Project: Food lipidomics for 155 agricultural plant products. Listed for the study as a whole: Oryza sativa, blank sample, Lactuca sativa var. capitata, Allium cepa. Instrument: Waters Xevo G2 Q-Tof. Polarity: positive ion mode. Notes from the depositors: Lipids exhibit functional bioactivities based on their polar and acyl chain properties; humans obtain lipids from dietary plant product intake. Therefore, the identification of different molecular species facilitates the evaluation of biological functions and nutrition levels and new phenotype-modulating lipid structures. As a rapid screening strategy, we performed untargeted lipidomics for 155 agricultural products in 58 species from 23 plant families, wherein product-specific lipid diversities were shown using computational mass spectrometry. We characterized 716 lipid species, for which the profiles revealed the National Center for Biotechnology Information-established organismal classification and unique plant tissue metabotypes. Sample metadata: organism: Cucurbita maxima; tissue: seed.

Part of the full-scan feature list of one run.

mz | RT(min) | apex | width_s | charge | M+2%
866.807 | 12.27 | 2.6e2 | 4 | - | -
690.505 | 12.28 | 1.7e3 | 6 | - | -
129.100 | 12.28 | 1.7e3 | 3 | - | -
836.773 | 12.28 | 7.1e2 | 7 | - | -
241.704 | 12.28 | 6.5e2 | 3 | - | -
151.094 | 12.28 | 6.3e2 | 5 | - | -
851.775 | 12.28 | 5.6e2 | 2 | - | -
237.176 | 12.28 | 5.5e2 | 2 | - | -
695.468 | 12.28 | 4.6e2 | 2 | - | -
714.491 | 12.28 | 4.5e2 | 2 | - | -
754.693 | 12.28 | 3.3e2 | 2 | - | -
155.104 | 12.28 | 2.5e2 | 2 | - | -
504.333 | 12.28 | 9.7e2 | 2 | - | -
824.740 | 12.28 | 7.6e2 | 2 | - | -
792.699 | 12.28 | 7.1e2 | 3 | - | -
217.109 | 12.28 | 4.7e2 | 2 | - | -
767.723 | 12.28 | 3.9e2 | 1 | - | -
865.821 | 12.28 | 3.6e2 | 3 | - | -
177.055 | 12.28 | 3.3e2 | 5 | - | -
422.325 | 12.28 | 2.2e2 | 2 | - | -
810.734 | 12.29 | 1.3e3 | 3 | - | -
1068.975 | 12.29 | 5.0e2 | 2 | - | -
311.160 | 12.29 | 4.9e2 | 2 | - | -
769.727 | 12.29 | 4.6e2 | 2 | - | -
312.359 | 12.29 | 3.8e2 | 4 | - | -
193.149 | 12.29 | 9.1e2 | 2 | - | -
371.316 | 12.29 | 8.9e2 | 6 | - | -
139.047 | 12.29 | 6.8e2 | 3 | - | -
834.724 | 12.29 | 6.5e2 | 2 | - | -
808.715 | 12.29 | 5.1e2 | 3 | - | -
878.822 | 12.29 | 3.8e2 | 2 | - | -
517.302 | 12.30 | 8.7e2 | 3 | 1 | -
810.768 | 12.30 | 7.9e2 | 2 | - | -
782.716 | 12.30 | 6.1e2 | 6 | - | -
903.811 | 12.30 | 5.6e2 | 8 | - | -
237.167 | 12.30 | 3.8e2 | 3 | - | -
1004.947 | 12.30 | 3.2e2 | 2 | - | -
878.789 | 12.30 | 2.9e2 | 2 | - | -
898.781 | 12.30 | 1.4e3 | 4 | - | -
517.291 | 12.30 | 1.1e3 | 4 | - | -
824.776 | 12.30 | 8.8e2 | 4 | - | -
714.507 | 12.30 | 7.4e2 | 2 | - | -
809.728 | 12.30 | 6.0e2 | 3 | - | -
794.742 | 12.30 | 5.4e2 | 4 | - | -
992.951 | 12.30 | 3.7e2 | 3 | - | -
846.750 | 12.30 | 2.9e2 | 3 | - | -
130.156 | 12.30 | 2.1e2 | 2 | - | -
157.083 | 12.30 | 2.0e2 | 3 | - | -
862.778 | 12.31 | 5.2e2 | 3 | - | -
125.107 | 12.31 | 2.9e2 | 5 | - | -
822.762 | 12.31 | 1.0e3 | 6 | - | -
441.296 | 12.31 | 4.1e2 | 2 | - | -
716.511 | 12.31 | 4.1e2 | 3 | - | -
244.192 | 12.31 | 4.0e2 | 4 | - | -
185.119 | 12.31 | 3.6e2 | 5 | - | -
718.541 | 12.31 | 3.2e2 | 2 | - | -
519.295 | 12.31 | 1.4e3 | 4 | - | -
902.812 | 12.31 | 1.4e3 | 7 | - | -
241.700 | 12.31 | 5.7e2 | 3 | - | -
102.092 | 12.31 | 5.7e2 | 8 | - | -
205.087 | 12.31 | 4.9e2 | 3 | - | -
769.703 | 12.31 | 3.9e2 | 2 | - | -
229.200 | 12.31 | 3.3e2 | 4 | - | -
235.155 | 12.31 | 2.4e2 | 2 | - | -
726.649 | 12.31 | 2.0e2 | 2 | - | -
876.792 | 12.32 | 1.1e3 | 3 | - | -
797.738 | 12.32 | 7.3e2 | 6 | - | -
715.445 | 12.32 | 4.9e2 | 2 | - | -
128.107 | 12.32 | 4.8e2 | 2 | - | -
207.158 | 12.32 | 4.5e2 | 5 | - | -
780.721 | 12.32 | 4.0e2 | 2 | - | -
692.507 | 12.32 | 3.8e2 | 3 | - | -
284.329 | 12.32 | 3.6e2 | 3 | - | -
862.797 | 12.32 | 3.4e2 | 3 | - | -
130.052 | 12.32 | 2.9e2 | 2 | - | -
167.088 | 12.32 | 2.5e2 | 2 | - | -
399.349 | 12.32 | 1.3e3 | 5 | - | -
874.775 | 12.32 | 1.2e3 | 3 | - | -
195.126 | 12.32 | 7.6e2 | 2 | - | -
904.818 | 12.32 | 6.2e2 | 3 | - | -
809.742 | 12.32 | 5.0e2 | 6 | - | -
226.182 | 12.32 | 4.0e2 | 4 | - | -
821.753 | 12.32 | 2.9e2 | 3 | - | -
1030.963 | 12.33 | 1.4e3 | 9 | 1 | -
338.341 | 12.33 | 9.3e2 | 3 | - | -
421.327 | 12.33 | 7.0e2 | 2 | - | -
241.706 | 12.33 | 4.9e2 | 2 | - | -
863.776 | 12.33 | 4.7e2 | 2 | - | -
766.695 | 12.33 | 4.5e2 | 2 | - | -
835.771 | 12.33 | 3.1e2 | 3 | - | -
199.175 | 12.33 | 3.1e2 | 2 | - | -
789.652 | 12.33 | 2.9e2 | 2 | - | -
478.380 | 12.33 | 2.5e2 | 2 | - | -
251.185 | 12.34 | 1.8e3 | 20 | - | -
837.778 | 12.34 | 9.4e2 | 3 | - | -
167.031 | 12.34 | 6.6e2 | 2 | - | -
421.309 | 12.34 | 6.1e2 | 2 | - | -
433.324 | 12.34 | 4.8e2 | 4 | - | -
235.181 | 12.34 | 4.8e2 | 4 | - | -
897.773 | 12.34 | 4.8e2 | 3 | - | -
769.714 | 12.34 | 4.6e2 | 2 | - | -
825.762 | 12.34 | 4.2e2 | 3 | - | -
838.769 | 12.34 | 4.1e2 | 3 | - | -
783.716 | 12.34 | 3.7e2 | 4 | - | -
428.373 | 12.34 | 3.6e2 | 2 | - | -
754.706 | 12.34 | 2.9e2 | 3 | - | -
101.061 | 12.34 | 2.7e2 | 9 | - | -
780.708 | 12.34 | 1.1e3 | 3 | - | -
163.135 | 12.34 | 6.9e2 | 3 | - | -
852.809 | 12.34 | 5.5e2 | 2 | - | -
714.492 | 12.34 | 3.1e2 | 2 | - | -
171.156 | 12.35 | 5.4e2 | 2 | - | -
504.319 | 12.35 | 5.2e2 | 3 | - | -
992.928 | 12.35 | 4.0e2 | 2 | 1 | -
1019.979 | 12.35 | 3.4e2 | 3 | - | -
275.257 | 12.35 | 2.2e2 | 3 | - | -
241.202 | 12.35 | 1.8e3 | 12 | - | -
714.508 | 12.35 | 7.0e2 | 3 | - | -
235.177 | 12.35 | 5.8e2 | 3 | - | -
834.750 | 12.35 | 5.8e2 | 2 | - | -
312.366 | 12.35 | 4.2e2 | 4 | - | -
1032.996 | 12.35 | 3.2e2 | 1 | - | -
1044.964 | 12.35 | 2.2e2 | 3 | - | -
796.734 | 12.36 | 1.1e3 | 6 | - | -
852.786 | 12.36 | 5.2e2 | 4 | - | -
695.452 | 12.36 | 4.7e2 | 3 | - | -
179.078 | 12.36 | 3.8e2 | 1 | - | -
311.161 | 12.36 | 3.5e2 | 2 | - | -
422.320 | 12.36 | 3.3e2 | 3 | - | -
910.785 | 12.36 | 3.2e2 | 2 | - | -
808.726 | 12.36 | 7.2e2 | 3 | - | -
716.526 | 12.36 | 6.3e2 | 3 | - | -
413.263 | 12.36 | 6.2e2 | 1 | - | -
873.758 | 12.36 | 5.1e2 | 2 | - | -
156.114 | 12.36 | 4.2e2 | 7 | - | -
572.523 | 12.36 | 2.0e2 | 2 | - | -
127.113 | 12.36 | 9.2e2 | 2 | - | -
806.702 | 12.36 | 8.8e2 | 2 | - | -
877.811 | 12.36 | 6.2e2 | 2 | - | -
293.176 | 12.36 | 5.7e2 | 4 | - | -
897.770 | 12.36 | 5.5e2 | 1 | - | -
864.819 | 12.36 | 4.1e2 | 4 | - | -
712.487 | 12.36 | 4.0e2 | 4 | - | -
187.130 | 12.36 | 3.7e2 | 3 | - | -
267.148 | 12.37 | 8.8e2 | 3 | - | -
879.801 | 12.37 | 6.6e2 | 3 | - | -
241.703 | 12.37 | 6.6e2 | 5 | - | -
167.034 | 12.37 | 5.9e2 | 3 | - | -
896.789 | 12.37 | 4.8e2 | 3 | - | -
993.951 | 12.37 | 3.7e2 | 2 | - | -
1018.980 | 12.37 | 3.4e2 | 2 | - | -
586.544 | 12.37 | 3.4e2 | 5 | - | -
754.680 | 12.37 | 3.3e2 | 2 | - | -
252.187 | 12.37 | 3.2e2 | 3 | - | -
280.160 | 12.37 | 2.6e2 | 2 | - | -
769.693 | 12.37 | 2.4e2 | 2 | - | -
329.000 | 12.37 | 2.2e2 | 4 | - | -
519.298 | 12.37 | 1.1e3 | 2 | - | -
139.053 | 12.37 | 5.8e2 | 7 | - | -
441.299 | 12.37 | 4.2e2 | 2 | - | -
190.958 | 12.38 | 2.0e3 | 19 | - | -
399.344 | 12.38 | 1.5e3 | 12 | - | -
899.787 | 12.38 | 1.1e3 | 4 | - | -
864.792 | 12.38 | 7.3e2 | 2 | - | -
450.340 | 12.38 | 6.7e2 | 2 | - | -
338.332 | 12.38 | 4.7e2 | 2 | - | -
718.532 | 12.38 | 2.8e2 | 3 | - | -
261.150 | 12.38 | 2.6e2 | 3 | - | -
279.158 | 12.39 | 1.5e3 | 12 | - | -
371.310 | 12.39 | 1.0e3 | 6 | - | -
151.098 | 12.39 | 7.8e2 | 4 | - | -
794.699 | 12.39 | 7.4e2 | 4 | - | -
520.302 | 12.39 | 6.4e2 | 5 | - | -
198.160 | 12.39 | 4.8e2 | 4 | - | -
429.375 | 12.39 | 2.4e2 | 2 | - | -
147.932 | 12.39 | 2.5e3 | 22 | - | -
848.753 | 12.39 | 1.4e3 | 1 | - | -
420.318 | 12.39 | 1.4e3 | 9 | - | -
171.149 | 12.39 | 1.2e3 | 7 | - | -
822.730 | 12.39 | 1.0e3 | 3 | - | -
716.505 | 12.39 | 7.5e2 | 2 | - | -
444.400 | 12.39 | 7.3e2 | 3 | - | -
849.781 | 12.39 | 6.6e2 | 1 | - | -
199.168 | 12.39 | 5.6e2 | 3 | - | -
111.092 | 12.39 | 5.3e2 | 2 | - | -
123.930 | 12.39 | 4.6e2 | 3 | - | -
1018.942 | 12.39 | 3.7e2 | 2 | - | -
211.168 | 12.39 | 2.6e2 | 3 | - | -
796.735 | 12.40 | 1.1e3 | 5 | - | -
450.351 | 12.40 | 6.5e2 | 5 | - | -
447.339 | 12.40 | 6.0e2 | 3 | - | -
477.368 | 12.40 | 5.2e2 | 8 | - | -
693.439 | 12.40 | 4.3e2 | 4 | - | -
766.678 | 12.40 | 4.3e2 | 2 | - | -
309.210 | 12.40 | 4.2e2 | 2 | - | -
293.172 | 12.40 | 4.0e2 | 3 | - | -
781.700 | 12.40 | 2.6e2 | 2 | - | -
367.337 | 12.40 | 2.4e2 | 2 | - | -
789.654 | 12.40 | 2.3e2 | 2 | - | -
810.748 | 12.40 | 1.1e3 | 2 | - | -
413.268 | 12.40 | 9.4e2 | 3 | - | -
139.046 | 12.40 | 8.9e2 | 4 | - | -
992.971 | 12.40 | 8.8e2 | 6 | - | -
808.741 | 12.40 | 8.5e2 | 3 | - | -
901.806 | 12.40 | 7.9e2 | 2 | - | -
179.070 | 12.40 | 7.7e2 | 6 | - | -
904.829 | 12.40 | 7.4e2 | 4 | - | -
875.790 | 12.40 | 7.4e2 | 3 | - | -
695.470 | 12.40 | 6.2e2 | 2 | - | -
518.291 | 12.40 | 4.9e2 | 4 | - | -
207.161 | 12.40 | 4.5e2 | 3 | - | -
862.803 | 12.40 | 3.6e2 | 3 | - | -
418.244 | 12.40 | 3.5e2 | 2 | - | -
371.329 | 12.40 | 2.7e2 | 2 | - | -
862.764 | 12.40 | 2.7e2 | 4 | - | -
130.162 | 12.40 | 2.5e2 | 2 | - | -
690.498 | 12.40 | 1.2e3 | 4 | - | -
992.951 | 12.40 | 1.1e3 | 6 | - | -
877.783 | 12.40 | 8.0e2 | 3 | - | -
782.717 | 12.40 | 6.9e2 | 3 | - | -
837.753 | 12.40 | 4.7e2 | 4 | - | -
838.810 | 12.40 | 3.0e2 | 2 | - | -
185.118 | 12.41 | 6.7e2 | 3 | - | -
1030.981 | 12.41 | 6.7e2 | 1 | - | -
226.179 | 12.41 | 5.7e2 | 3 | - | -
781.736 | 12.41 | 5.1e2 | 3 | - | -
836.761 | 12.41 | 8.0e2 | 2 | - | -
267.144 | 12.41 | 7.4e2 | 3 | - | -
117.091 | 12.41 | 5.0e2 | 5 | - | -
848.738 | 12.41 | 5.0e2 | 2 | - | -
821.736 | 12.41 | 4.6e2 | 2 | - | -
182.193 | 12.41 | 4.0e2 | 3 | - | -
878.823 | 12.41 | 3.7e2 | 2 | - | -
131.033 | 12.41 | 3.4e2 | 4 | - | -
905.831 | 12.41 | 2.1e2 | 3 | - | -
900.784 | 12.42 | 2.1e3 | 3 | 1 | -
876.803 | 12.42 | 1.3e3 | 2 | - | -
873.773 | 12.42 | 1.2e3 | 3 | - | -
897.771 | 12.42 | 9.5e2 | 4 | - | -
851.790 | 12.42 | 6.3e2 | 2 | - | -
293.199 | 12.42 | 3.7e2 | 3 | - | -
572.518 | 12.42 | 3.6e2 | 2 | - | -
244.191 | 12.42 | 3.3e2 | 3 | - | -
433.326 | 12.42 | 1.3e3 | 1 | - | -
810.761 | 12.42 | 1.1e3 | 3 | - | -
1030.962 | 12.42 | 9.1e2 | 2 | - | -
896.754 | 12.42 | 8.9e2 | 2 | - | -
993.960 | 12.42 | 6.9e2 | 5 | - | -
205.090 | 12.42 | 3.9e2 | 2 | - | -
835.737 | 12.42 | 3.8e2 | 4 | - | -
717.444 | 12.42 | 2.5e2 | 5 | - | -
918.803 | 12.42 | 2.5e2 | 2 | - | -
872.763 | 12.43 | 1.1e3 | 3 | - | -
808.711 | 12.43 | 4.1e2 | 4 | - | -
425.363 | 12.43 | 3.9e2 | 2 | - | -
256.169 | 12.43 | 3.3e2 | 2 | - | -
163.138 | 12.43 | 3.2e2 | 4 | - | -
688.484 | 12.43 | 1.8e3 | 6 | 1 | -
309.228 | 12.43 | 5.1e2 | 1 | - | -
102.096 | 12.43 | 3.7e2 | 3 | - | -
312.363 | 12.43 | 3.2e2 | 2 | - | -
719.462 | 12.43 | 2.6e2 | 3 | - | -
392.286 | 12.44 | 2.5e3 | 19 | 1 | -
806.730 | 12.44 | 6.3e2 | 3 | - | -
714.503 | 12.44 | 6.0e2 | 3 | - | -
293.192 | 12.44 | 5.4e2 | 3 | - | -
142.124 | 12.44 | 2.4e2 | 2 | - | -
769.703 | 12.44 | 2.2e2 | 2 | - | -
712.484 | 12.44 | 9.2e2 | 2 | - | -
167.031 | 12.44 | 8.5e2 | 1 | - | -
879.815 | 12.44 | 4.4e2 | 2 | - | -
688.462 | 12.44 | 2.6e2 | 3 | - | -
896.773 | 12.44 | 8.8e2 | 5 | - | -
903.795 | 12.44 | 4.1e2 | 3 | - | -
1032.973 | 12.44 | 2.2e2 | 2 | - | -
125.109 | 12.44 | 2.1e2 | 5 | - | -
371.317 | 12.45 | 1.0e3 | 3 | - | -
850.772 | 12.45 | 8.6e2 | 6 | - | -
444.401 | 12.45 | 7.0e2 | 3 | - | -
195.124 | 12.45 | 6.6e2 | 7 | - | -
901.806 | 12.45 | 6.4e2 | 1 | - | -
820.736 | 12.45 | 6.2e2 | 2 | - | -
852.770 | 12.45 | 6.2e2 | 3 | - | -
267.153 | 12.45 | 5.7e2 | 3 | - | -
128.107 | 12.45 | 4.2e2 | 3 | - | -
792.702 | 12.45 | 4.0e2 | 4 | - | -
107.071 | 12.45 | 2.8e2 | 3 | - | -
101.062 | 12.45 | 2.4e2 | 2 | - | -
158.154 | 12.45 | 2.4e2 | 3 | - | -
193.143 | 12.45 | 9.7e2 | 11 | - | -
768.697 | 12.45 | 6.5e2 | 4 | - | -
864.786 | 12.45 | 6.0e2 | 2 | - | -
518.315 | 12.45 | 4.4e2 | 4 | - | -
107.968 | 12.45 | 2.3e2 | 6 | - | -
127.110 | 12.45 | 2.2e2 | 3 | - | -
420.322 | 12.46 | 1.5e3 | 5 | 1 | -
517.297 | 12.46 | 1.5e3 | 8 | - | -
848.771 | 12.46 | 8.9e2 | 3 | - | -
449.341 | 12.46 | 8.0e2 | 2 | - | -
716.515 | 12.46 | 7.5e2 | 3 | - | -
151.097 | 12.46 | 6.5e2 | 12 | - | -
235.179 | 12.46 | 6.4e2 | 2 | - | -
1020.959 | 12.46 | 1.2e3 | 4 | - | -
874.794 | 12.46 | 1.0e3 | 2 | - | -
809.725 | 12.46 | 8.1e2 | 3 | - | -
780.723 | 12.46 | 5.3e2 | 2 | - | -
877.812 | 12.46 | 4.3e2 | 4 | 1 | -
171.134 | 12.46 | 3.8e2 | 3 | - | -
187.132 | 12.46 | 3.3e2 | 2 | - | -
156.116 | 12.46 | 2.8e2 | 2 | - | -
874.770 | 12.47 | 1.7e3 | 3 | - | -
902.788 | 12.47 | 1.0e3 | 2 | - | -
862.779 | 12.47 | 4.1e2 | 2 | - | -
409.379 | 12.47 | 3.8e2 | 3 | - | -
111.096 | 12.47 | 3.6e2 | 4 | - | -
142.123 | 12.47 | 2.6e2 | 3 | - | -
313.267 | 12.47 | 2.1e2 | 2 | - | -
419.328 | 12.47 | 2.2e3 | 2 | - | -
766.697 | 12.47 | 5.1e2 | 3 | - | -
754.677 | 12.47 | 4.0e2 | 4 | - | -
864.814 | 12.47 | 3.7e2 | 2 | - | -
166.956 | 12.47 | 2.9e2 | 3 | - | -
241.205 | 12.48 | 1.4e3 | 2 | - | -
689.486 | 12.48 | 6.0e2 | 7 | - | -
863.782 | 12.48 | 4.6e2 | 3 | - | -
793.709 | 12.48 | 2.1e2 | 3 | - | -
122.128 | 12.48 | 2.1e2 | 3 | - | -
279.160 | 12.48 | 1.6e3 | 6 | - | -
139.050 | 12.48 | 9.2e2 | 5 | - | -
836.758 | 12.48 | 7.6e2 | 2 | - | -
413.266 | 12.48 | 6.1e2 | 3 | - | -
163.129 | 12.48 | 5.6e2 | 2 | - | -
244.191 | 12.48 | 3.1e2 | 1 | - | -
399.338 | 12.48 | 1.5e3 | 4 | - | -
822.737 | 12.48 | 1.4e3 | 1 | - | -
899.797 | 12.48 | 5.1e2 | 2 | - | -
897.781 | 12.48 | 3.1e2 | 2 | - | -
872.778 | 12.49 | 7.2e2 | 3 | - | -
877.775 | 12.49 | 4.4e2 | 3 | - | -
156.111 | 12.49 | 3.2e2 | 2 | - | -
794.721 | 12.49 | 1.4e3 | 2 | 1 | -
338.343 | 12.49 | 9.7e2 | 2 | - | -
171.144 | 12.49 | 9.2e2 | 1 | - | -
810.753 | 12.49 | 7.7e2 | 7 | - | -
796.744 | 12.49 | 7.6e2 | 2 | - | -
167.084 | 12.49 | 7.5e2 | 2 | - | -
167.035 | 12.49 | 4.9e2 | 3 | - | -
993.989 | 12.49 | 4.5e2 | 2 | - | -
584.520 | 12.49 | 4.3e2 | 2 | - | -
865.768 | 12.49 | 3.4e2 | 3 | - | -
963.791 | 12.49 | 3.1e2 | 3 | - | -
834.759 | 12.49 | 2.7e2 | 2 | - | -
111.118 | 12.49 | 2.1e2 | 2 | - | -
519.289 | 12.50 | 1.8e3 | 6 | - | -
808.726 | 12.50 | 1.0e3 | 3 | - | -
688.505 | 12.50 | 8.3e2 | 4 | - | -
241.706 | 12.50 | 6.8e2 | 2 | - | -
902.823 | 12.50 | 6.7e2 | 4 | - | -
393.284 | 12.50 | 5.3e2 | 2 | - | -
157.084 | 12.50 | 2.7e2 | 4 | - | -
198.162 | 12.50 | 6.3e2 | 2 | - | -
207.158 | 12.50 | 5.6e2 | 2 | - | -
850.806 | 12.50 | 4.4e2 | 2 | - | -
422.318 | 12.50 | 4.3e2 | 3 | - | -
850.759 | 12.50 | 4.3e2 | 2 | - | -
130.050 | 12.50 | 4.1e2 | 12 | - | -
134.118 | 12.50 | 3.7e2 | 2 | - | -
122.126 | 12.50 | 2.6e2 | 3 | - | -
519.297 | 12.51 | 1.0e3 | 2 | - | -
1060.006 | 12.51 | 7.5e2 | 2 | - | -
901.793 | 12.51 | 7.5e2 | 5 | - | -
848.771 | 12.51 | 7.2e2 | 1 | - | -
852.787 | 12.51 | 6.8e2 | 3 | - | -
792.710 | 12.51 | 3.1e2 | 2 | - | -
116.111 | 12.51 | 2.1e2 | 2 | - | -
823.747 | 12.51 | 7.3e2 | 3 | - | -
164.958 | 12.51 | 4.5e2 | 6 | - | -
226.183 | 12.51 | 4.5e2 | 2 | - | -
864.783 | 12.51 | 4.2e2 | 2 | - | -
1023.922 | 12.51 | 3.7e2 | 3 | - | -
783.723 | 12.51 | 2.9e2 | 2 | - | -
902.805 | 12.52 | 8.5e2 | 2 | - | -
293.176 | 12.52 | 7.7e2 | 4 | - | -
992.954 | 12.52 | 6.3e2 | 4 | 1 | -
876.754 | 12.52 | 5.3e2 | 2 | - | -
695.467 | 12.52 | 4.0e2 | 2 | - | -
164.960 | 12.52 | 3.6e2 | 5 | - | -
188.956 | 12.52 | 1.4e3 | 2 | - | -
413.262 | 12.52 | 6.4e2 | 3 | - | -
235.175 | 12.52 | 6.4e2 | 3 | - | -
877.787 | 12.52 | 6.1e2 | 4 | - | -
809.742 | 12.52 | 5.0e2 | 4 | - | -
766.676 | 12.52 | 4.0e2 | 3 | - | -
1021.994 | 12.52 | 3.4e2 | 3 | - | -
327.007 | 12.52 | 2.6e2 | 3 | - | -
130.158 | 12.52 | 2.4e2 | 2 | - | -
874.784 | 12.52 | 1.2e3 | 2 | 1 | -
688.488 | 12.52 | 1.1e3 | 4 | - | -
824.753 | 12.52 | 9.2e2 | 5 | - | -
371.317 | 12.52 | 8.2e2 | 4 | - | -
